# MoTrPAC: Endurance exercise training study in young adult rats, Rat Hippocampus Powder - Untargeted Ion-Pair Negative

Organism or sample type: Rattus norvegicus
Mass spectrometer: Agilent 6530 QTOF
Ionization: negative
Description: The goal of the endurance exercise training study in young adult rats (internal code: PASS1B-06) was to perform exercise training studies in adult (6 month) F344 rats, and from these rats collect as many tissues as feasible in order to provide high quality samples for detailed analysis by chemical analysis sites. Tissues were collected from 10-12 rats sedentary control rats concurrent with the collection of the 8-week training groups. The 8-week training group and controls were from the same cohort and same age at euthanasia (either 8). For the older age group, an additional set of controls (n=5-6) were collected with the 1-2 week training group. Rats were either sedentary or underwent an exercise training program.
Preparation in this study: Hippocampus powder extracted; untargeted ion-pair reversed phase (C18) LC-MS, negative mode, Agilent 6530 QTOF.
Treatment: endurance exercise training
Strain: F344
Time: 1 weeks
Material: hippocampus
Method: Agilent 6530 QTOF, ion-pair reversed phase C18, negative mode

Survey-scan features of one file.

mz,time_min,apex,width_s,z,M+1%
929.076,7.88,5.5e3,7,1,35
839.042,7.88,4.8e3,7,1,34
146.966,7.92,1.1e4,23,-,-
982.990,7.92,1.1e4,11,-,-
671.028,7.98,2.9e4,5,1,24
686.039,7.98,2.8e4,5,1,23
1056.038,7.98,5.5e3,4,1,37
1034.061,7.98,4.6e3,5,1,43
732.028,8.00,1.3e4,4,-,-
695.038,8.02,3.7e4,4,1,25
726.061,8.02,2.7e4,3,-,-
1058.070,8.02,1.8e4,4,1,44
1074.083,8.02,1.8e4,4,1,27
347.016,8.02,1.7e4,4,1,10
1080.050,8.02,1.6e4,4,-,-
979.947,8.02,1.6e4,6,1,30
1117.041,8.02,1.4e4,4,-,-
712.055,8.02,7.1e3,4,-,-
748.039,8.02,6.9e3,7,1,19
1102.030,8.02,6.8e3,5,-,-
1102.108,8.07,4.8e3,5,-,-
832.068,8.08,6.5e3,7,-,-
146.966,8.13,8.4e3,26,-,-
980.016,8.28,1.2e5,5,1,23
982.991,8.28,6.7e4,8,1,23
955.973,8.28,5.6e3,4,1,21
1169.124,8.46,5.6e3,3,-,-
1062.164,8.50,1.5e5,11,-,-
717.105,8.50,5.9e3,12,-,-
587.148,8.51,5.7e3,8,1,23
791.087,8.51,5.7e3,12,-,-
693.120,8.53,1.8e6,9,1,26
1040.184,8.53,7.6e5,9,1,42
565.166,8.53,3.1e4,7,1,25
708.138,8.53,9.6e3,9,-,-
59.959,8.53,8.1e3,6,-,-
346.056,8.55,1.9e5,10,1,14
445.981,8.55,1.9e4,9,1,26
1055.201,8.55,5.4e3,9,-,-
715.101,8.56,8.2e4,13,1,26
1063.166,8.56,5.9e4,11,1,29
428.059,8.56,2.2e4,13,-,-
1062.665,8.58,9.8e3,10,1,18
409.052,8.58,8.0e3,11,-,-
737.083,8.58,7.1e3,13,1,30
1073.154,8.58,6.1e3,11,2,94
444.029,8.58,5.1e3,12,1,29
813.073,8.58,5.0e3,14,1,34
1084.145,8.60,4.0e4,13,1,44
1078.135,8.60,9.5e3,13,1,52
431.034,8.61,1.7e4,15,1,18
546.064,8.61,5.0e3,5,-,-
800.078,8.63,8.8e3,11,1,35
1169.122,8.63,6.5e3,7,1,40
510.062,8.63,5.3e3,16,1,22
146.966,8.75,7.8e3,23,-,-
506.157,8.76,6.3e3,7,1,28
506.157,8.98,8.6e3,5,1,28
980.188,8.98,8.0e3,12,1,44
633.127,9.00,8.6e4,11,1,25
958.207,9.00,1.5e4,11,1,44
655.109,9.00,1.4e4,11,1,26
940.197,9.00,7.2e3,4,1,41
306.077,9.00,5.5e3,5,1,16
649.096,9.00,5.1e3,12,-,-
711.071,9.03,6.2e3,10,1,39
611.146,9.05,1.0e6,9,1,28
554.123,9.11,5.4e3,6,1,26
485.102,9.15,7.3e3,7,1,30
822.181,9.21,6.8e3,7,1,39
844.162,9.21,5.0e3,7,1,27
536.069,9.23,8.3e3,7,1,22
146.966,9.26,7.0e3,12,-,-
846.159,9.26,6.3e3,5,1,39
635.123,9.28,8.0e3,5,1,29
613.140,9.30,1.3e5,6,1,27
698.117,9.30,1.3e4,5,1,22
604.070,9.31,1.0e5,5,1,21
626.052,9.31,1.1e4,4,1,22
689.047,9.31,5.2e3,5,1,18
587.030,9.33,2.1e4,8,1,21
1192.105,9.33,1.4e4,5,1,39
599.194,9.33,7.0e3,6,1,34
1179.194,9.33,6.3e3,5,1,45
565.048,9.35,2.3e5,8,1,17
1170.124,9.35,2.0e4,7,1,41
1153.085,9.35,1.3e4,7,1,36
1175.066,9.35,5.8e3,7,1,45
1172.129,9.36,5.0e4,5,1,40
1131.103,9.36,2.8e4,5,1,41
1194.111,9.36,1.8e4,8,1,40
784.060,9.38,8.7e3,8,1,32
606.075,9.40,4.8e5,8,1,21
762.078,9.40,1.5e4,7,1,24
801.100,9.40,5.8e3,6,1,31
803.104,9.41,3.2e4,8,1,32
628.056,9.41,2.0e4,10,1,21
825.085,9.45,1.5e4,10,1,31
535.037,9.45,4.6e3,6,1,24
1022.115,9.45,4.5e3,10,1,43
562.083,9.51,1.1e4,10,1,24
371.071,9.53,7.3e4,10,1,14
568.101,9.53,4.8e4,7,1,22
787.112,9.53,2.1e4,5,1,26
590.083,9.53,1.8e4,6,1,21
765.130,9.53,1.6e4,6,1,32
785.104,9.53,1.3e4,6,1,26
393.053,9.53,1.1e4,7,1,14
809.094,9.53,1.0e4,5,1,29
781.096,9.53,7.2e3,6,1,30
584.069,9.53,6.7e3,8,1,26
174.041,9.55,3.0e4,10,1,8
588.075,9.55,2.7e4,8,1,22
1006.123,9.55,9.4e3,5,1,38
984.142,9.55,5.8e3,5,1,38
807.087,9.55,5.5e3,6,1,39
686.122,9.55,5.2e3,9,1,33
755.094,9.61,5.2e3,5,1,30
643.041,9.63,6.5e3,7,1,27
1161.098,9.63,5.8e3,5,1,32
558.064,9.65,1.3e5,7,1,20
1139.116,9.65,1.0e4,5,1,36
580.046,9.65,9.8e3,7,1,20
1117.134,9.65,8.7e3,6,1,46
382.101,9.65,5.7e3,6,-,-
788.067,9.65,4.7e3,5,1,41
665.068,9.66,1.9e4,7,1,21
525.020,9.66,5.7e3,7,1,16
1045.052,9.66,4.8e3,6,1,33
1001.088,9.68,1.6e4,6,1,34
1023.070,9.68,1.1e4,6,1,32
885.042,9.70,1.4e4,6,1,32
907.023,9.70,7.9e3,7,1,35
442.018,9.71,2.4e4,8,1,17
402.996,9.71,6.5e3,6,-,-
846.020,9.71,6.0e3,6,1,29
868.002,9.71,4.6e3,6,-,-
742.068,9.80,4.8e4,7,1,28
840.036,9.80,1.5e4,5,1,28
507.141,9.80,8.5e3,6,1,23
620.020,9.80,4.9e3,7,1,23
862.017,9.81,4.6e3,4,1,25
784.066,9.83,1.7e4,4,1,22
762.085,9.83,1.2e4,4,1,27
664.118,9.85,3.9e5,6,1,26
686.100,9.85,2.5e4,5,1,32
1124.062,9.85,6.8e3,4,1,28
1082.063,9.85,6.1e3,6,1,41
194.928,9.85,5.3e3,6,-,-
1004.113,9.86,3.6e4,6,1,32
1026.094,9.86,1.5e4,5,1,40
1113.127,9.88,6.8e3,7,1,37
338.989,9.89,4.6e4,7,1,7
678.985,9.89,4.6e4,6,1,15
1091.146,9.89,2.7e4,6,1,39
1106.013,9.89,2.1e4,6,1,26
1040.962,9.89,1.5e4,6,1,24
700.967,9.89,1.4e4,7,1,16
766.019,9.91,1.9e5,6,1,20
572.080,9.91,3.8e4,7,1,21
1127.995,9.91,2.8e4,6,1,26
1193.047,9.91,2.7e4,6,1,32
1149.977,9.91,8.0e3,7,1,28
426.022,9.93,1.2e5,8,1,15
853.051,9.93,1.0e5,7,1,25
788.000,9.93,2.8e4,8,1,21
809.982,9.93,5.3e3,8,1,28
999.109,9.93,4.9e3,8,1,47
875.034,9.94,1.7e4,10,1,33
796.028,9.94,1.2e4,6,1,29
511.000,9.94,8.1e3,11,1,13
448.004,9.94,7.1e3,9,1,20
660.975,9.96,8.0e3,6,-,-
1109.985,9.96,5.1e3,5,-,-
748.008,9.98,1.5e4,6,1,21
780.035,9.98,5.3e3,6,-,-
897.016,9.98,4.7e3,10,-,-
640.031,9.99,8.1e3,7,1,19
769.990,9.99,4.8e3,6,1,21
191.020,10.03,9.3e3,6,1,6
740.187,10.23,5.3e3,8,1,45
146.966,10.26,7.8e3,17,-,-
422.088,10.28,4.8e3,8,1,31
999.193,10.39,1.5e4,6,1,45
673.120,10.39,1.4e4,7,1,36
645.124,10.39,8.3e3,6,1,27
615.140,10.39,7.4e3,6,1,33
1021.174,10.39,5.8e3,6,1,47
403.009,10.39,4.6e3,9,1,35
629.156,10.41,2.6e5,6,1,26
607.174,10.41,2.3e5,5,1,27
303.084,10.41,2.3e5,6,1,12
955.229,10.41,8.3e4,6,1,38
651.138,10.41,5.7e4,6,1,28
977.210,10.41,4.7e4,6,1,44
285.073,10.41,3.7e4,6,1,14
325.065,10.41,1.4e4,7,1,15
971.197,10.41,7.7e3,6,1,41
993.177,10.41,5.5e3,6,1,33
832.061,10.43,4.8e3,7,1,43
766.157,10.48,6.8e3,5,1,25
1114.211,10.48,5.0e3,4,1,45
788.139,10.49,1.4e4,5,1,37
810.121,10.49,5.1e3,6,1,35
462.067,10.51,2.1e4,7,1,21
687.107,10.51,1.1e4,7,1,31
925.141,10.51,5.5e3,6,1,38
484.049,10.53,1.5e4,7,1,20
947.123,10.53,6.4e3,6,1,38
969.103,10.53,5.1e3,5,1,46
691.276,10.54,4.9e4,6,1,45
345.135,10.54,9.4e3,7,1,29
852.172,10.54,7.5e3,5,1,37
713.258,10.54,7.0e3,5,1,46
408.130,10.56,1.6e4,7,1,24
430.112,10.56,6.3e3,6,1,20
427.138,10.56,5.6e3,6,1,25
579.027,10.63,2.4e4,7,1,20
601.009,10.64,6.5e3,7,1,15
686.142,10.66,1.5e4,7,1,29
146.966,10.68,1.0e4,13,-,-
784.150,10.73,2.7e4,8,1,40
991.209,10.73,1.3e4,6,1,35
806.131,10.73,8.3e3,7,1,35
1013.191,10.73,5.8e3,6,1,40
663.114,10.81,1.5e4,5,1,32
685.096,10.81,6.7e3,5,1,27
320.063,10.83,1.5e4,6,1,16
849.040,10.84,1.4e4,7,1,26
871.021,10.84,7.0e3,7,1,31
505.988,10.88,5.0e4,7,1,13
744.083,10.89,1.9e4,7,1,27
1034.966,10.89,1.2e4,6,1,32
527.971,10.89,1.1e4,11,1,22
1012.983,10.89,1.1e4,6,1,27
1056.946,10.89,6.6e3,6,1,30
766.065,10.89,5.1e3,6,1,31
652.046,10.98,4.7e3,7,1,21
130.944,11.23,6.3e3,45,-,-
1124.087,11.26,7.8e3,9,1,44
1071.175,11.28,6.9e4,7,1,42
1115.139,11.28,1.6e4,7,1,39
1137.120,11.28,8.6e3,8,1,42
1159.101,11.28,5.5e3,9,1,41
1093.157,11.29,3.2e4,8,1,42
326.193,11.31,1.9e4,41,1,16
124.984,11.33,1.3e4,33,-,-
766.105,11.36,1.7e5,7,1,27
788.087,11.36,4.5e4,7,1,33
873.064,11.36,1.3e4,7,1,28
895.045,11.38,1.6e4,6,1,26
810.068,11.38,1.3e4,8,1,30
1065.000,11.38,6.5e3,7,1,31
1149.977,11.38,6.1e3,7,1,26
808.118,11.47,8.3e3,7,1,44
212.979,11.66,5.2e3,7,-,-
402.298,11.91,6.9e3,10,1,30
399.323,11.94,6.1e3,10,1,31
980.016,12.52,1.9e5,4,1,24
982.991,12.52,1.7e5,4,1,21
955.972,12.52,9.6e3,3,1,19
473.218,13.45,1.0e4,7,1,37
558.328,13.47,6.7e3,6,1,32
537.343,13.75,5.8e3,7,1,45
542.334,13.77,3.1e5,6,1,32
539.359,13.77,2.6e5,7,1,33
61.989,13.77,1.2e5,11,-,-
1019.702,13.77,1.3e4,5,1,64
146.966,13.77,1.0e4,49,-,-
515.315,13.77,5.2e3,7,1,37
838.543,13.77,4.6e3,8,1,63
621.362,13.79,5.6e3,6,1,45
59.015,13.95,5.7e3,18,-,-
470.261,14.14,1.2e4,15,1,35
980.995,14.22,4.5e3,28,-,-
654.398,14.24,6.5e3,7,1,46
470.245,14.27,1.4e4,16,1,35
146.962,14.27,1.1e4,28,-,-
470.250,14.32,1.3e4,14,-,-
265.141,14.37,5.9e4,6,1,12
529.338,14.37,2.5e4,7,1,28
350.116,14.37,7.8e3,6,-,-
605.041,14.37,5.0e3,7,-,-
690.016,14.37,4.7e3,6,1,20
637.046,14.44,5.5e3,9,-,-
467.096,14.44,5.2e3,9,-,-
552.070,14.44,5.1e3,10,1,18
297.145,14.45,3.6e4,9,1,17
561.342,14.45,1.3e4,10,1,34
382.121,14.45,8.0e3,8,1,21
354.216,14.50,5.5e3,10,-,-
124.981,14.52,1.0e4,28,-,-
389.300,14.54,4.6e3,18,1,28
309.175,14.58,8.0e3,5,-,-
279.157,14.60,2.1e4,11,1,20
543.355,14.60,1.0e4,11,1,31
736.040,14.60,5.4e3,7,-,-
821.015,14.60,4.5e3,8,-,-
279.164,14.62,2.2e4,7,1,14
543.370,14.62,9.2e3,7,1,34
481.299,14.62,6.2e3,7,1,34
496.304,14.62,5.4e3,11,-,-
736.056,14.62,5.4e3,11,1,27
821.033,14.62,4.9e3,10,-,-
311.169,14.63,1.1e5,11,1,20
980.016,14.63,1.5e4,14,1,24
146.966,14.63,9.3e3,14,-,-
575.373,14.67,3.1e4,11,1,37
396.146,14.67,1.9e4,11,1,24
421.227,14.67,1.2e4,5,1,27
481.125,14.67,1.1e4,9,-,-
808.597,14.67,8.3e3,14,1,59
301.166,14.67,8.2e3,6,1,29
566.101,14.67,7.6e3,11,1,26
361.187,14.67,7.3e3,6,1,26
651.078,14.67,6.6e3,11,1,28
393.172,14.67,6.4e3,12,-,-
353.200,14.67,6.4e3,6,-,-
645.324,14.67,4.7e3,6,1,51
397.226,14.70,7.4e3,6,1,21
643.289,14.72,1.3e4,7,-,-
481.258,14.72,6.0e3,8,1,17
953.446,14.72,5.3e3,9,-,-
531.273,14.73,9.4e3,6,1,33
959.199,14.73,6.2e3,9,1,43
619.289,14.75,2.5e5,6,1,33
704.267,14.75,3.9e4,5,1,33
701.292,14.75,1.9e4,5,1,38
789.244,14.75,1.6e4,6,1,27
874.222,14.75,8.4e3,6,1,46
1044.176,14.75,5.2e3,5,1,34
569.272,14.77,2.6e4,4,-,-
653.246,14.77,1.6e4,5,1,35
590.251,14.77,6.3e3,6,-,-
531.233,14.82,1.6e4,4,1,28
410.206,14.82,4.9e3,5,-,-
325.160,14.83,1.1e5,9,1,30
410.131,14.83,1.5e4,10,1,26
495.103,14.83,7.4e3,10,-,-
589.345,14.85,2.4e4,9,1,36
293.158,14.85,9.3e3,6,1,16
407.157,14.87,5.8e3,9,-,-
868.454,14.87,5.5e3,9,1,48
367.188,14.90,6.8e3,6,1,26
580.074,14.90,5.9e3,9,1,23
665.045,14.90,5.2e3,10,1,26
972.298,14.92,1.0e4,6,1,49
850.406,14.92,5.8e3,11,1,53
524.239,14.93,8.5e4,13,1,30
609.210,14.93,1.8e4,13,1,31
606.236,14.93,9.1e3,11,1,33
694.182,14.93,8.9e3,11,1,32
779.152,14.93,6.5e3,6,1,29
864.123,14.93,4.5e3,8,1,28
629.274,14.95,2.1e4,8,1,34
626.300,14.95,1.8e4,7,1,40
483.237,14.95,1.1e4,7,1,36
411.211,14.95,5.6e3,7,1,30
500.241,14.97,3.7e4,12,1,29
1052.257,14.97,5.5e3,6,1,46
605.275,14.98,5.8e4,5,1,37
602.301,14.98,4.4e4,5,1,37
146.955,14.98,1.7e4,13,-,-
571.247,14.98,1.6e4,5,-,-
585.212,14.98,9.6e3,12,-,-
860.188,14.98,6.2e3,4,-,-
687.273,14.98,4.6e3,5,1,46
603.351,15.00,1.6e4,8,1,19
655.421,15.03,5.4e3,5,-,-
509.289,15.05,5.1e4,6,1,26
594.267,15.05,1.0e4,6,1,26
311.169,15.05,6.5e3,17,1,22
679.245,15.05,5.3e3,6,1,27
572.302,15.05,5.3e3,6,1,39
339.200,15.07,3.7e4,8,1,24
597.305,15.07,1.9e4,6,1,30
483.273,15.07,1.5e4,7,1,28
603.404,15.07,7.6e3,6,1,37
424.177,15.07,5.8e3,8,-,-
581.321,15.07,5.8e3,7,-,-
682.285,15.07,4.7e3,5,1,28
698.287,15.10,8.3e4,5,1,38
695.312,15.10,7.5e4,5,1,39
727.277,15.13,1.0e4,8,-,-
522.286,15.13,9.6e3,7,1,26
639.325,15.13,6.3e3,8,-,-
1052.653,15.13,4.8e3,6,-,-
554.304,15.15,5.0e4,4,-,-
524.318,15.23,1.3e4,6,1,28
255.233,15.23,7.0e3,8,1,23
546.304,15.23,7.0e3,6,-,-
563.272,15.23,5.1e3,6,-,-
583.337,15.25,7.8e4,7,1,32
580.362,15.25,5.7e4,7,-,-
668.315,15.25,1.2e4,6,1,33
544.327,15.25,1.2e4,5,1,31
753.292,15.25,8.2e3,6,1,37
838.269,15.25,7.3e3,6,1,44
662.365,15.25,6.0e3,7,-,-
923.247,15.25,5.5e3,5,1,34
